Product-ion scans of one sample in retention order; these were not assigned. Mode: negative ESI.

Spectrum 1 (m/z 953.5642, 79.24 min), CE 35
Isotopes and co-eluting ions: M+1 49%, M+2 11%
strong (>30%): 731.4216 918.5059 817.7327 910.5892 867.6526 515.3098 506.1220 669.5209 785.4286 924.6650
medium (5-30%): 579.5840 938.1651 533.1101 936.7642 835.8073 920.3052 644.5510

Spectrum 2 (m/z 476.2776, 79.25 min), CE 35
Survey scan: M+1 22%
strong (>30%): 280.2968 281.2657 279.3370
weak (<5%): 442.1898

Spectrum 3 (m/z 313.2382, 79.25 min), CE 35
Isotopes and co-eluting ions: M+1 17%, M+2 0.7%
strong (>30%): 295.2468 293.2668 296.1987
medium (5-30%): 294.2781 251.2964 201.0615
weak (<5%): 141.1071 277.3307 197.1425 267.2509 185.2136 169.1581 269.3334 268.2010 270.3161 278.3307 213.1942 139.0775 171.1779 98.9267 202.2496 127.1494

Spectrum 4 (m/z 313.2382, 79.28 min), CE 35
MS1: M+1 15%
strong (>30%): 295.3208 296.2890 293.2749 294.3448
medium (5-30%): 251.3173 252.3014 277.2552 171.1728
weak (<5%): 141.1149 185.1348 269.3117 278.1714 169.1093 268.3360 267.3130 297.2759 213.1646 202.1553 139.0359 270.2918 178.9070 198.2029

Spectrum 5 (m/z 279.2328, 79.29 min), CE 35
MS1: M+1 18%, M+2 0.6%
strong (>30%): 262.2466 243.9024 261.2099
medium (5-30%): 235.7978 265.1658 236.9925 224.1055 245.0689 234.2730
weak (<5%): 259.1408 96.9745 237.8961 208.0847 183.9385 241.7317 263.2874

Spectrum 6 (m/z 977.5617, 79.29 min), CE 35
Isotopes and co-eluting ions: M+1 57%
strong (>30%): 477.1282 934.8345 932.2818 942.1104 649.7091 960.7530 806.1924 705.3998
medium (5-30%): 351.0520 922.2613 942.7773 439.4225 478.3002 865.8293 476.5174 920.1312

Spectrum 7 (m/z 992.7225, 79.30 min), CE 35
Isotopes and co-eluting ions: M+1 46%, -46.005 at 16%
strong (>30%): 476.2506 945.8345 656.1160 305.2930
medium (5-30%): 514.9661 477.0946 875.4017 838.9113 677.9534 889.7915

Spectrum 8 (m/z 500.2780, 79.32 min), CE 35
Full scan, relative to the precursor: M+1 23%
strong (>30%): 303.2852
weak (<5%): 214.0233 205.1252

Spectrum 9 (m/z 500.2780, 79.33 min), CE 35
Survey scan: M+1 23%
strong (>30%): 304.3526 303.2798
medium (5-30%): 260.2333 259.2162
weak (<5%): 483.1754 465.2529 455.2133 466.2000 214.0179 463.1725

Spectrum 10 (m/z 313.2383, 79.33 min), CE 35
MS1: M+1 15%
strong (>30%): 295.2804 296.2744 293.2900
medium (5-30%): 294.2611 251.2893 252.2311
weak (<5%): 185.1078 171.1577 169.1206 297.3275 201.1778 141.0473 197.1904 139.1834 127.0523 214.0436 113.0592 99.0526 195.2331

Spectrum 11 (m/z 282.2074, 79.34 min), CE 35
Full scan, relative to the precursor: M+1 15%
strong (>30%): 130.0440
medium (5-30%): 245.9410 238.2531
weak (<5%): 243.8795 264.0336 266.0674

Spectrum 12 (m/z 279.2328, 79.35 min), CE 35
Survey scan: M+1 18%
strong (>30%): 243.8597 262.1617
medium (5-30%): 235.9651 265.1633 263.1023
weak (<5%): 241.7278 236.7681 192.8180 218.0112 232.9275 189.9717 127.9390 222.1245 245.1195 96.9868 234.2576

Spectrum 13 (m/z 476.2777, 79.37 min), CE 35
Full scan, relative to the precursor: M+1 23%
strong (>30%): 279.2400
weak (<5%): 214.1294

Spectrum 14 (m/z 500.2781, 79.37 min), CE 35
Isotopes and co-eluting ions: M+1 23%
strong (>30%): 304.2764 303.3138
medium (5-30%): 260.2169
weak (<5%): 259.3110 483.3522 465.3083 455.5174 463.2295 214.1562 457.9951

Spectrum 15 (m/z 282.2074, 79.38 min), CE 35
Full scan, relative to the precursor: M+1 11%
strong (>30%): 130.0018
medium (5-30%): 238.1254 245.9595
weak (<5%): 243.9834 264.0413

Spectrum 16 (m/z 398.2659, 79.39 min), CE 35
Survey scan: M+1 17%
strong (>30%): 283.3236 380.2968
medium (5-30%): 354.3916
weak (<5%): 130.9938 285.1897 383.0727 338.0569 381.3695 356.2652 299.1748 362.3062 113.9676 269.1407

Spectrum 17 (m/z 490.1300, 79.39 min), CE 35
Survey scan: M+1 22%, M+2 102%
strong (>30%): 454.2036
weak (<5%): 452.2097 455.2856 472.4582 473.3914

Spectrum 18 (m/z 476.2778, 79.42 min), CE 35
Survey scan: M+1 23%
strong (>30%): 279.2628
weak (<5%): 214.1269

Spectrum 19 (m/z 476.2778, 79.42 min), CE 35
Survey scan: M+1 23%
strong (>30%): 279.2595
medium (5-30%): 280.3801
weak (<5%): 214.0725

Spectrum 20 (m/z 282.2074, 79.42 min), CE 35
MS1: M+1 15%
strong (>30%): 129.9965
medium (5-30%): 238.1314 245.7351
weak (<5%): 243.8693 239.0146

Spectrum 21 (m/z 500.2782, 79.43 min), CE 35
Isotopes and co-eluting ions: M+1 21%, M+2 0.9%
strong (>30%): 303.3093 304.3670
medium (5-30%): 259.1846 260.2840
weak (<5%): 214.0531 465.0580 466.2132

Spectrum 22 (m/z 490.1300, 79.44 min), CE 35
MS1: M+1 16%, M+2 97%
strong (>30%): 454.1624
weak (<5%): 452.3018 455.3161 453.1013

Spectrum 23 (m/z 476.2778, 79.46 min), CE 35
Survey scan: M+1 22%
strong (>30%): 279.2461
weak (<5%): 214.0793

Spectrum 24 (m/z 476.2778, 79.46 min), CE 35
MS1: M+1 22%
strong (>30%): 279.2524 280.2595
weak (<5%): 214.0144

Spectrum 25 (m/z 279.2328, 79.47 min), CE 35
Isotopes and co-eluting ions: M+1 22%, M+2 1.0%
strong (>30%): 261.2299 243.7365
medium (5-30%): 235.1389 259.1730 236.9035
weak (<5%): 242.2706 235.9077 262.0097 221.0685 197.1218 143.0744 205.1835 96.9785 105.9936 233.2057

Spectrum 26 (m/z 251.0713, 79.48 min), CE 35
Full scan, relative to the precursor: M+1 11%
strong (>30%): 214.9104 233.2113 209.1483 207.1542
medium (5-30%): 222.1225 223.1880 179.0191 169.0277 160.9198 183.1009 207.9431
weak (<5%): 234.0001 234.8077 179.9969 221.2147 215.9068 195.9861 98.8955 97.0422

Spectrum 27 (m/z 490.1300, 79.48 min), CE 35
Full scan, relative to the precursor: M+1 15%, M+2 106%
strong (>30%): 454.1860
weak (<5%): 452.1746 455.2153 472.2076 444.1816 436.3883 344.8423

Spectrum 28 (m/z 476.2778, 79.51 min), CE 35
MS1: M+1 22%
strong (>30%): 279.3081 280.2342
weak (<5%): 214.1013

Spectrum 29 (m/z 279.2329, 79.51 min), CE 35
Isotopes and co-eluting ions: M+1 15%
strong (>30%): 261.2400
medium (5-30%): 244.0025 235.0338 262.0340 235.8877
weak (<5%): 211.0922 232.9946 221.0251 219.0003 249.1496 94.8783 236.8276 173.1396

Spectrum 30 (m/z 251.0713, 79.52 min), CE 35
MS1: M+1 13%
strong (>30%): 214.9823 223.1771
medium (5-30%): 208.1450 233.1012 207.1900 183.1208 209.1701 222.1179 205.9328 221.0191 160.8757 234.1128 205.1080
weak (<5%): 181.0966 216.1863 168.9660 104.8741

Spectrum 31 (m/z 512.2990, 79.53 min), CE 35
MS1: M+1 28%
strong (>30%): 452.3255

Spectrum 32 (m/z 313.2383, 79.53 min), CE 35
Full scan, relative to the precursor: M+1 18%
strong (>30%): 297.2928 295.2814 183.0771
medium (5-30%): 185.0922 279.2855 296.3714 199.0344
weak (<5%): 213.2415 253.3197 298.3512 141.1338 294.1390 127.1484 252.2098 243.1720 195.0856 197.1779 167.0564 293.2433 271.1828

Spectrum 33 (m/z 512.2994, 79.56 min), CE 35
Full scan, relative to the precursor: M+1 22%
strong (>30%): 452.3900

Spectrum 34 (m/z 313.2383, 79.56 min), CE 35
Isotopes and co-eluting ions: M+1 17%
strong (>30%): 295.2875 293.2859
medium (5-30%): 201.0791 277.3327 269.2982 267.2460
weak (<5%): 171.1053 169.1964 296.3418 249.2902 252.9799 141.1679 183.1439 239.2386 297.2401 179.1920 138.9326 165.0611 199.1621 155.1906

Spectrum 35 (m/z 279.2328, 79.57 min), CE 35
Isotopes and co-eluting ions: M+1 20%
strong (>30%): 261.2102 243.8477
medium (5-30%): 235.1606 261.9255 259.2746 237.1875 245.1317 232.8764
weak (<5%): 251.1207 219.2761 236.1489 264.1919 241.9673 208.9480 238.1620 193.0425 263.1298 206.9989 83.0294 223.1624 155.0423 133.8942

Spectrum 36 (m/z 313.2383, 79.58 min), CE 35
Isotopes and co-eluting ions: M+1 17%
strong (>30%): 297.3087 295.2524 183.1633
medium (5-30%): 185.1788 279.2151 296.3480 199.0818
weak (<5%): 213.1985 197.1182 113.0834 298.2898 186.0858 253.3156 155.0831 271.3287 167.1530 202.1961 257.2784 293.3430 171.8484 164.0611

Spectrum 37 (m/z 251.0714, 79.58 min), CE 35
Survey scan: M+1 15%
strong (>30%): 214.8321 209.1256 206.8258
medium (5-30%): 233.2269 183.0704 207.9792 215.8699 111.0100 179.1662 221.9829 135.9407 205.0605 109.9034 117.1248
weak (<5%): 149.0437 180.8812 153.1464 230.9306 224.0469 165.0707 183.8772

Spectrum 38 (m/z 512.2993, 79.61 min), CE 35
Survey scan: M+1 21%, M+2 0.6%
strong (>30%): 452.3290

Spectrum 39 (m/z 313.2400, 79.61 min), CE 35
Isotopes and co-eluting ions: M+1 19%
strong (>30%): 295.2438 293.3098
medium (5-30%): 201.0738 269.2776 267.3159
weak (<5%): 294.3241 171.1062 197.1459 184.9837 141.1824 297.2971 139.0467 253.0972 179.1033 199.1823 183.0992 169.0903 233.2061 180.9876 212.0239 167.1579 250.2460

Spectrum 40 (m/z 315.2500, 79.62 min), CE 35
strong (>30%): 297.3193 295.3662
medium (5-30%): 183.1681 185.0112 279.3339 199.1536 293.3583
weak (<5%): 298.2200 213.1572 271.1473 269.2994 311.2315 163.8459 202.0071 299.3360 112.9999

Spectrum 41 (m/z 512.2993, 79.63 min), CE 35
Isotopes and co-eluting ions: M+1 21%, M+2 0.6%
strong (>30%): 453.4123
medium (5-30%): 452.3440
weak (<5%): 433.3900 467.2347 477.6547

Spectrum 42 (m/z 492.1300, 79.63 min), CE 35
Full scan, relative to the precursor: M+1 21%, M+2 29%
strong (>30%): 456.2686 454.2190
medium (5-30%): 455.2399
weak (<5%): 457.2298 473.7408 448.0480 424.2882 446.3441

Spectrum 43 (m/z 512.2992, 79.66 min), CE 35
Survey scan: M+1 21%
strong (>30%): 453.4105
medium (5-30%): 452.4258
weak (<5%): 495.4439 467.1945 478.2527 433.4623

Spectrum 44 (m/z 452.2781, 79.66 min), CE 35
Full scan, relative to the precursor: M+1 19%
strong (>30%): 227.1694
medium (5-30%): 255.1597
weak (<5%): 224.0690 242.0093

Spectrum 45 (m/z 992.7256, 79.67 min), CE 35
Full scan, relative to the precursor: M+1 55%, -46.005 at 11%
strong (>30%): 648.7040 828.0824 946.0823 912.4576 840.1184 803.7152 968.4906 974.2107 811.8265
medium (5-30%): 933.8319 578.4813 673.4708

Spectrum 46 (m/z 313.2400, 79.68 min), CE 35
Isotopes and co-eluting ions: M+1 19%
strong (>30%): 295.2009
medium (5-30%): 293.3039 201.1545 277.2804 269.3034 267.2943 141.0104 171.1754
weak (<5%): 127.1337 285.0899 184.9980 249.2706 213.2213 255.0156 282.1573 169.1682 199.1330 239.2010 237.1861 307.2896 199.8593 138.9786

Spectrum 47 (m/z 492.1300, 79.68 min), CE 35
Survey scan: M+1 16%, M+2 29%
strong (>30%): 456.3032 454.2582
medium (5-30%): 455.2733
weak (<5%): 457.2440 447.7838 446.4033 444.3450

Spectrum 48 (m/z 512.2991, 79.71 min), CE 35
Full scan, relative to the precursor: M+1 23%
strong (>30%): 453.3312 452.3525
weak (<5%): 495.4962 467.5350

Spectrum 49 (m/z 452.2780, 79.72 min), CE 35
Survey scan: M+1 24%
strong (>30%): 227.1766
medium (5-30%): 255.3191
weak (<5%): 224.1088 242.1468 416.1194

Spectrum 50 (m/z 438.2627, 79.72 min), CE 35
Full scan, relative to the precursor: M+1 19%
strong (>30%): 241.2244
weak (<5%): 195.9365 403.2566 420.6680 402.2186

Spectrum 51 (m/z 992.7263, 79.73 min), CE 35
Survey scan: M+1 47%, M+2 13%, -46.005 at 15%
strong (>30%): 946.0521 721.5784 973.6210 942.4181 904.3080 924.8239
medium (5-30%): 930.2848 511.8083 869.4501 595.6807 524.2786 525.3490 758.1600

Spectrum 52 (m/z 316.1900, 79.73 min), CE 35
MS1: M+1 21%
strong (>30%): 164.0732 297.1818
medium (5-30%): 298.2279 295.2536 146.9840 183.0607 185.0731 180.1332
weak (<5%): 199.0746 213.0974 272.1836 168.0812 280.2180 186.0636 311.3709 214.2164 169.1652

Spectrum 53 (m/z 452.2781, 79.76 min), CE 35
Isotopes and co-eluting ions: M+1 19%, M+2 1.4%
strong (>30%): 227.1811
weak (<5%): 224.1184 242.1623

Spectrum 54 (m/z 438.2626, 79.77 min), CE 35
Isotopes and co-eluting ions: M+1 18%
strong (>30%): 241.2328
weak (<5%): 196.0223 214.0225 152.9865

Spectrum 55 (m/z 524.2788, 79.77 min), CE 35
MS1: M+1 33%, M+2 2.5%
strong (>30%): 327.3774 283.3230 437.3706
medium (5-30%): 488.2363 486.1878 214.1041 229.0324 195.9871
weak (<5%): 419.3760 406.4468 478.1548 470.0820 468.3104 505.5430 464.7319 487.4017 191.1913 434.4197 375.0982 364.0652 463.2731 461.5178

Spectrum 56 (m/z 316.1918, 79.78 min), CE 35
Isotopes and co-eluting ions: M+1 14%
strong (>30%): 164.0434 297.2916
medium (5-30%): 147.0491 298.3478 185.1154 183.1137 279.3491 180.1722
weak (<5%): 311.3044 199.2538 197.2445 270.3290 184.1730 272.1971 168.2068 269.0474 255.1310 198.0858

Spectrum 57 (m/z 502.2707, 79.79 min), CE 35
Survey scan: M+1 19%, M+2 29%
strong (>30%): 452.3843
weak (<5%): 304.2652 465.9693 277.2708 260.1610

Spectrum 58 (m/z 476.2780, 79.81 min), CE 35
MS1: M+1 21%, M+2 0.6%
strong (>30%): 279.2422
weak (<5%): 440.2574 214.2023

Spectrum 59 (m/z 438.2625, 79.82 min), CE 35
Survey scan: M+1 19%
strong (>30%): 241.2332
weak (<5%): 195.8546 377.3928 394.2448

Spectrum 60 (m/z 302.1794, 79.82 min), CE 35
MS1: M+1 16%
strong (>30%): 254.2465 148.0262
medium (5-30%): 210.2144
weak (<5%): 258.1989 196.2490

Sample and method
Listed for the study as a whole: food metagenome, blank sample
Acquired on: LTQ-FT (Thermo Fisher Scientific)
Sample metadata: organism: food metagenome; food: Cheese (Parmesan)
Study: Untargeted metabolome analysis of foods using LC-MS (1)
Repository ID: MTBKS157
